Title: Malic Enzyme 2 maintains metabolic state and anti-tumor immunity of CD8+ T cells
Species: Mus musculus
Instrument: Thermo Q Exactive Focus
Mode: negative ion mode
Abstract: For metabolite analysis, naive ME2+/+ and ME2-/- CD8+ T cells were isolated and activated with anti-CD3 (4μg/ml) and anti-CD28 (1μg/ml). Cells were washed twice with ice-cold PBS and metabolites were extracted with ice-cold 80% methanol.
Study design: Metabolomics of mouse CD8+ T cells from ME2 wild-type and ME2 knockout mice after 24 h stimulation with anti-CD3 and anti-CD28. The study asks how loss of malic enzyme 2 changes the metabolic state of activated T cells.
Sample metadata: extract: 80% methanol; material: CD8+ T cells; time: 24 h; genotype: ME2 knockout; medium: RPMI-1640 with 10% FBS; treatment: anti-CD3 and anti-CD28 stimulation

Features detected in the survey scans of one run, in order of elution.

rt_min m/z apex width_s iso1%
25.07 396.866 2.5e5 6 -
25.07 113.036 2.5e5 14 -
25.07 332.862 2.4e5 6 -
25.07 154.950 2.1e5 11 -
25.07 550.771 1.9e5 6 30
25.07 316.928 1.8e5 14 -
25.07 274.881 1.8e5 10 -
25.07 218.954 1.5e5 12 -
25.09 272.895 9.8e5 10 -
25.09 293.892 8.3e5 15 11
25.09 234.922 6.8e5 17 -
25.09 286.913 6.2e5 17 -
25.09 394.906 4.5e5 13 26
25.09 92.026 3.8e5 16 -
25.09 107.025 3.0e5 16 -
25.09 314.874 2.5e5 26 -
25.09 336.936 2.1e5 9 -
25.09 97.041 2.1e5 14 -
25.09 172.954 1.8e5 6 -
25.09 401.089 1.7e5 8 -
25.09 364.890 1.4e5 17 -
25.10 244.961 4.8e5 43 -
25.10 374.895 3.3e5 15 30
25.10 434.862 2.5e5 14 23
25.10 184.995 2.2e5 20 -
25.10 194.918 2.1e5 13 -
25.10 168.981 2.1e5 41 -
25.10 352.859 1.5e5 8 -
25.12 83.025 2.0e6 12 -
25.12 178.984 1.1e6 7 -
25.12 233.925 1.0e6 17 -
25.12 156.944 6.5e5 45 -
25.12 91.030 4.1e5 6 -
25.12 82.030 4.0e5 12 -
25.12 136.991 3.3e5 28 -
25.12 134.036 2.7e5 7 -
25.12 288.909 2.7e5 13 -
25.12 148.052 2.6e5 5 -
25.12 332.885 2.1e5 34 -
25.12 137.036 1.7e5 16 -
